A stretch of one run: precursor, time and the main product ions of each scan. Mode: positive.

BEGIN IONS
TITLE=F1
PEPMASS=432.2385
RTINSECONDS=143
415.229 345
414.495 203
413.727 23
400.159 169
388.268 74
387.135 61
385.760 178
372.133 66
368.320 49
365.036 54
360.727 26
360.182 23
356.229 53
343.963 999
343.028 564
342.181 92
326.138 62
291.774 271
282.003 71
176.091 26
174.909 24
END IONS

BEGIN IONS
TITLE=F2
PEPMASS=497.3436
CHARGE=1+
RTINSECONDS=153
479.310 999
452.313 13
184.958 166
184.005 506
124.977 10
END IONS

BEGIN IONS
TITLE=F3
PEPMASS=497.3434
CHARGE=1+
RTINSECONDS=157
479.284 999
452.365 11
184.983 133
183.969 457
END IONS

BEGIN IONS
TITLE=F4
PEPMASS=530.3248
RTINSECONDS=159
512.779 14
512.178 999
485.245 44
471.175 18
470.123 14
361.194 170
184.091 17
169.965 203
END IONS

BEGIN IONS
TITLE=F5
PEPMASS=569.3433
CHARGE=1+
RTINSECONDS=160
551.320 999
550.332 113
184.978 65
183.996 325
END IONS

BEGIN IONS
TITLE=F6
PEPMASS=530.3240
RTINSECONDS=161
512.196 999
485.261 33
361.189 158
359.289 12
170.047 176
END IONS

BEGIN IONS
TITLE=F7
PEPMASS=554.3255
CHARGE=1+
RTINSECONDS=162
544.962 10
536.283 999
512.369 13
465.311 14
385.320 260
170.040 197
END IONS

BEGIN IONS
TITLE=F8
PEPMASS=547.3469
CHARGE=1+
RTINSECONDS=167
530.107 34
529.257 999
527.372 60
186.986 27
185.978 103
184.977 135
183.975 250
END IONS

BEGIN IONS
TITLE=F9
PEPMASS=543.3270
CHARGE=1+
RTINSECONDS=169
525.382 525
493.217 35
485.229 25
484.236 999
483.334 180
476.681 34
435.273 14
360.143 55
184.148 48
END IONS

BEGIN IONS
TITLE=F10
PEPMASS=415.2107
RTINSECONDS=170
397.198 74
369.225 14
355.251 13
344.795 33
340.945 31
327.008 303
325.139 15
297.191 12
295.084 179
279.175 14
277.055 61
259.128 15
251.200 13
246.913 29
216.962 17
176.962 21
151.122 23
144.900 19
133.058 95
126.945 89
118.994 999
117.126 12
END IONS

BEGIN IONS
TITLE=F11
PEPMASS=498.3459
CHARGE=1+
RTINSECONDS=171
480.301 999
478.401 43
453.334 19
437.190 32
185.988 90
185.051 129
183.982 278
END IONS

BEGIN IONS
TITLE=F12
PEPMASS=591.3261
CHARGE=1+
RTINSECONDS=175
574.174 32
573.160 101
532.190 999
531.211 130
END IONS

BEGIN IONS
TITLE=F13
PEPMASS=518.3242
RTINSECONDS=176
500.243 491
459.196 999
183.957 166
146.891 15
END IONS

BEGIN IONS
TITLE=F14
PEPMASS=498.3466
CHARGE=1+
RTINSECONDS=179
480.306 999
478.325 46
448.457 25
437.220 14
378.182 11
341.813 35
186.144 63
185.043 159
184.107 279
END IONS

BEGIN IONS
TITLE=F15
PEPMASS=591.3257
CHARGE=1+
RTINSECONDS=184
574.178 43
573.227 175
569.713 17
561.632 12
539.316 13
534.749 11
532.189 999
531.251 100
463.077 16
408.350 13
END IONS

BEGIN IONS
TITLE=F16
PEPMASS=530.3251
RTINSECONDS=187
521.867 24
512.818 12
512.183 999
485.254 66
479.231 24
471.202 180
361.273 226
271.131 22
170.069 144
END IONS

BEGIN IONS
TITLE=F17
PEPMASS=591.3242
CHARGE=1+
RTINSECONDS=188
574.270 75
573.201 143
556.887 12
539.360 13
532.216 999
531.306 164
307.134 17
END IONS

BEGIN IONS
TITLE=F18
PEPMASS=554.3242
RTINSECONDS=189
536.345 999
523.909 29
513.000 27
498.317 105
317.364 34
297.777 60
284.048 69
170.031 225
END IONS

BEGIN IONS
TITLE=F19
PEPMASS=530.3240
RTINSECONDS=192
512.181 999
494.229 19
489.045 23
485.324 101
484.803 42
471.286 70
459.186 31
431.055 18
379.143 20
361.295 223
338.181 26
316.040 17
170.030 264
END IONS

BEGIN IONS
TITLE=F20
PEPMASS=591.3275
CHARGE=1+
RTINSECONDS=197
574.206 244
573.175 157
532.222 999
531.258 136
352.861 11
307.077 29
END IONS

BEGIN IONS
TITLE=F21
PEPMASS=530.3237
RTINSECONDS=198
512.324 999
508.008 37
494.048 19
485.324 201
471.155 145
457.864 13
361.151 115
348.319 22
283.223 24
170.064 220
133.048 27
END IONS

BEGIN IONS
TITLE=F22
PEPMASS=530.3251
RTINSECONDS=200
513.034 30
512.314 999
500.455 12
499.091 10
485.169 254
471.428 140
442.097 46
441.408 24
431.091 11
403.091 13
400.455 11
361.282 172
177.043 37
170.057 87
END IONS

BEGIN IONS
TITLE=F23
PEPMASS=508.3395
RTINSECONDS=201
490.369 999
464.239 69
384.268 266
362.364 11
339.686 25
195.091 13
184.065 386
147.001 62
END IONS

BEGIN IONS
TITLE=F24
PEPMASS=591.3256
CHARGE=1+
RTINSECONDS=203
574.318 443
573.208 556
545.209 17
535.207 27
532.239 999
531.263 163
447.216 13
431.217 11
353.060 14
307.032 35
291.242 14
END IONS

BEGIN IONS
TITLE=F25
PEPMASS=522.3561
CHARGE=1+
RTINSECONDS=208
504.309 999
503.320 149
184.993 21
183.998 541
END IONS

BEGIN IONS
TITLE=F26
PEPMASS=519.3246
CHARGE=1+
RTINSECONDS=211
501.264 116
460.213 999
459.292 196
184.054 27
END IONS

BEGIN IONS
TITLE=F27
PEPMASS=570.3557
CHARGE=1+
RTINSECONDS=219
553.216 11
552.328 999
551.361 183
184.960 17
183.990 326
END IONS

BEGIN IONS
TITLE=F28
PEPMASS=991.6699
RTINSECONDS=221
932.730 13
679.215 15
599.284 135
510.391 75
496.258 999
478.305 364
419.318 14
END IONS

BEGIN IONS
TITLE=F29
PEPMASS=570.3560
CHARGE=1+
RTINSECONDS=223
553.217 12
552.305 999
551.375 184
184.979 22
183.966 330
END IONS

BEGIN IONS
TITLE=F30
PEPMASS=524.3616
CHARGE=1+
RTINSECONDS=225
506.349 999
504.389 40
481.204 30
463.234 29
186.044 72
185.010 107
183.978 299
END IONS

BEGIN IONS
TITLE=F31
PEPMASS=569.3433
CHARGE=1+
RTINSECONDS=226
551.289 999
550.364 168
510.261 34
509.248 12
184.986 60
183.974 326
END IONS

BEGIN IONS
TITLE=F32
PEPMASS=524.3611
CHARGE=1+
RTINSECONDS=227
506.321 999
505.820 48
504.329 48
481.318 14
463.108 19
185.986 82
185.006 113
183.965 244
END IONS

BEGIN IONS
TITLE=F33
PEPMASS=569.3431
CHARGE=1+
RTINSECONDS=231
551.326 999
550.371 104
510.184 11
184.977 46
183.994 237
END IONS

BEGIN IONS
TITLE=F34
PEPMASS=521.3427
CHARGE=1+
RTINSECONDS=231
503.272 999
184.967 122
183.954 366
END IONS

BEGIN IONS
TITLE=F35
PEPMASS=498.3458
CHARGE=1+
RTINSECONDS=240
480.310 999
478.371 50
186.047 86
184.994 113
183.984 241
END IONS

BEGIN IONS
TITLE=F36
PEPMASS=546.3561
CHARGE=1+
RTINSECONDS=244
529.197 220
528.316 999
527.362 98
487.262 15
486.258 13
185.051 10
183.992 329
END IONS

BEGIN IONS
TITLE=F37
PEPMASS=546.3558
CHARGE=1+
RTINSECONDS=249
529.217 110
528.328 999
527.334 40
487.216 27
486.263 16
183.968 383
END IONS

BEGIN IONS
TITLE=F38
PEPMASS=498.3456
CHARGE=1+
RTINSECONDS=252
480.271 999
478.257 38
186.103 89
184.988 125
183.962 231
END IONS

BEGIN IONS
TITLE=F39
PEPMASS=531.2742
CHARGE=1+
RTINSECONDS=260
513.206 79
485.205 37
472.180 31
471.171 47
411.099 904
397.125 310
307.035 713
279.095 128
277.130 37
261.001 103
247.085 41
245.135 48
242.998 352
237.197 177
235.082 999
220.090 80
205.032 43
199.023 61
171.022 34
157.082 60
150.938 80
132.994 549
END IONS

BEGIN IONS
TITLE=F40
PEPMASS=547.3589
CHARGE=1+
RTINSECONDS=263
529.328 999
528.299 41
488.201 117
487.250 21
184.972 53
183.999 240
END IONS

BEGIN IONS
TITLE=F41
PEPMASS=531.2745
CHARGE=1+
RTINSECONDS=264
513.300 58
486.269 33
472.412 45
471.227 41
411.101 787
397.182 318
307.005 683
279.008 120
277.152 46
261.105 109
247.181 30
242.953 302
237.151 120
235.126 999
220.157 96
205.142 33
199.200 54
187.172 41
171.134 50
150.944 69
132.937 572
119.052 42
END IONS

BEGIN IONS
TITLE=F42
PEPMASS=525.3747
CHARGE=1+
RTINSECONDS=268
507.310 999
506.365 63
184.977 111
183.988 456
END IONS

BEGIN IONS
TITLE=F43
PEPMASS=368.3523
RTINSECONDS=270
350.257 74
327.128 32
324.025 17
322.179 11
310.231 13
309.215 999
300.125 12
294.312 142
293.232 12
270.168 116
163.092 11
118.052 44
END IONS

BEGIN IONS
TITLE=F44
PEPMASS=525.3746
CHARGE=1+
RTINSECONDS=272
507.355 999
506.424 15
184.972 103
183.962 394
END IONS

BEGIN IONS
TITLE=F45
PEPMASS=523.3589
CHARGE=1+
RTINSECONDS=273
505.325 999
504.388 130
185.000 75
183.992 315
END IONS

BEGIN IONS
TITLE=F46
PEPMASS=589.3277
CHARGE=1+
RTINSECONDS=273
580.143 102
572.171 98
571.360 999
570.406 54
564.728 129
557.317 48
547.583 55
543.272 187
533.414 113
531.245 545
530.275 83
529.080 107
528.423 63
521.276 89
515.591 73
503.949 56
491.315 66
485.958 76
362.187 140
307.159 198
279.129 50
183.952 78
END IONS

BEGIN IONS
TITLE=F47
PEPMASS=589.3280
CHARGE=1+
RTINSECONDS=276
571.339 999
570.448 137
559.480 122
545.221 70
543.085 123
533.223 72
531.178 622
529.333 157
455.141 61
437.221 51
393.780 54
352.273 30
315.292 110
307.111 123
284.870 59
261.140 82
249.045 47
235.047 58
231.273 31
219.046 45
184.228 96
147.048 68
END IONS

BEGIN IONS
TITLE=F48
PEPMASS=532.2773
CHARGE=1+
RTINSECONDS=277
515.352 36
514.258 59
473.206 219
461.213 32
443.182 999
412.098 253
411.093 108
398.136 101
319.258 49
308.071 130
307.109 120
279.220 57
261.131 31
244.087 34
243.058 80
236.097 241
235.075 220
221.096 29
157.058 24
150.947 29
134.061 49
132.950 155
END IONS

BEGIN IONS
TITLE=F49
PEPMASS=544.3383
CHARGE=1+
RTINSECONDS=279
526.289 561
485.738 10
485.179 999
183.995 201
END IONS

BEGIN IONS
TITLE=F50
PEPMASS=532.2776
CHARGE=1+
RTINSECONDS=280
515.355 27
514.179 23
473.311 158
461.369 20
443.210 999
412.077 197
411.105 72
398.035 87
397.076 27
319.237 44
308.009 118
307.002 136
280.079 23
279.088 33
262.097 21
244.140 41
242.986 67
236.098 192
235.093 136
221.139 25
133.950 48
132.936 140
END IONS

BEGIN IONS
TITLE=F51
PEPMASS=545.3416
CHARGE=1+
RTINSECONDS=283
527.314 938
526.449 23
515.135 10
503.095 17
486.199 999
485.240 174
412.260 15
185.090 60
184.072 264
END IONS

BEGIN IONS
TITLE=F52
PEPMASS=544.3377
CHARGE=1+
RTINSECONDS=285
526.303 999
514.914 12
514.309 33
507.484 11
506.126 11
505.475 14
485.202 898
184.068 323
END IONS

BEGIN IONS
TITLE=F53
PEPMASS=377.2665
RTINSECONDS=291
359.265 383
357.406 25
345.222 33
341.273 16
336.273 16
335.235 29
333.226 155
331.051 34
319.283 55
317.091 15
285.000 15
261.170 58
236.223 45
205.147 33
195.071 999
190.909 13
184.233 46
177.023 109
161.091 13
150.998 42
133.100 212
88.954 59
END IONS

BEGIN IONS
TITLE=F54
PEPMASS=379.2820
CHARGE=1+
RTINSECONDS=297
363.099 109
361.162 999
360.230 64
351.409 68
349.414 95
343.274 136
333.228 158
326.219 72
323.219 952
320.261 664
319.222 767
313.272 90
301.221 67
287.246 707
269.257 277
267.316 52
219.097 120
203.133 69
189.181 86
184.182 36
171.003 99
133.044 104
END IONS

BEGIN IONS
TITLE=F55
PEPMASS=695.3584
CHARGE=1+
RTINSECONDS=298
677.971 217
677.240 436
676.502 66
673.002 180
637.434 438
635.743 165
627.348 999
613.309 75
593.503 95
588.324 72
586.495 68
585.348 218
559.597 83
544.234 75
496.402 117
466.136 75
421.416 199
395.359 543
367.223 269
344.050 79
325.280 152
184.049 106
END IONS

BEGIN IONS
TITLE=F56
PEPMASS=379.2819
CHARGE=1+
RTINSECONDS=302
363.042 125
362.195 206
361.307 925
360.281 92
337.343 150
335.262 111
333.410 73
323.244 999
321.262 112
320.290 405
319.299 745
305.152 171
297.148 69
287.287 659
253.318 85
244.230 134
227.276 85
209.098 98
189.051 160
167.132 75
151.136 70
107.135 81
END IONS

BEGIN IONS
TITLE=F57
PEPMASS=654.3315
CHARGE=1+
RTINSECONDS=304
637.245 999
636.723 218
609.239 16
596.243 11
547.330 92
546.277 211
466.287 23
465.382 41
351.337 49
350.254 22
349.202 115
325.346 14
184.090 14
END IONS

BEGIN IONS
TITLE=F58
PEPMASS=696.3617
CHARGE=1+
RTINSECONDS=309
679.268 999
678.202 671
664.224 203
663.534 348
660.655 225
651.409 134
650.043 267
637.518 315
636.415 123
628.306 352
616.145 184
611.275 206
609.275 210
593.156 257
589.051 123
577.640 302
546.229 162
465.003 231
397.287 301
378.138 148
370.411 154
309.350 258
END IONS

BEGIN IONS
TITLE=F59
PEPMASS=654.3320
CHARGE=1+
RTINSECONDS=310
637.149 999
547.371 68
546.223 153
465.164 31
351.179 54
350.211 46
349.167 121
325.195 14
END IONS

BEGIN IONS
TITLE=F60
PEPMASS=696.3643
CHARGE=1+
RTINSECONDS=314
679.265 189
678.378 97
674.586 69
653.773 78
649.776 47
646.133 102
640.320 57
636.094 99
628.407 999
627.519 181
607.091 86
592.964 76
546.323 198
511.137 71
478.050 54
416.038 93
397.323 51
354.954 43
326.173 117
325.129 64
309.330 126
184.141 143
END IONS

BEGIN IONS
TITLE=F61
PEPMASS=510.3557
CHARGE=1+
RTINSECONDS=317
492.218 999
341.242 166
184.002 14
169.936 172
END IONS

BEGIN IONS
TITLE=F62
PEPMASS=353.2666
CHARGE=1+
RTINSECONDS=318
336.202 280
335.301 999
333.219 176
322.193 303
318.054 141
310.959 125
309.166 180
306.320 134
297.108 716
295.181 305
291.147 148
282.182 74
263.317 127
261.234 827
251.134 143
247.135 133
212.776 128
199.054 128
191.091 71
137.051 147
135.093 230
120.965 343
END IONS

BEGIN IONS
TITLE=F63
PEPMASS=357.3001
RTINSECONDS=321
339.227 906
297.290 43
296.292 131
283.073 634
268.893 39
267.102 17
265.133 999
247.158 299
227.176 13
199.189 19
185.189 17
177.175 17
165.017 15
163.190 16
157.112 14
151.128 18
149.152 19
143.123 14
135.078 21
121.018 18
109.103 26
102.971 14
END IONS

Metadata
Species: Mus musculus
Instrument: LTQ-FT Thermo Scientific
Genotype: wild type
Material: hepatocyte lipid droplets
Method: phospholipid positive mode LC-MS, FT-ICR
Treatment: fed high-fat diet
Study: MetaboLights MTBLS26 - GNPS Lipidomic analysis of lipid droplets from murine hepatocytes reveals distinct signatures for nutritional stress.
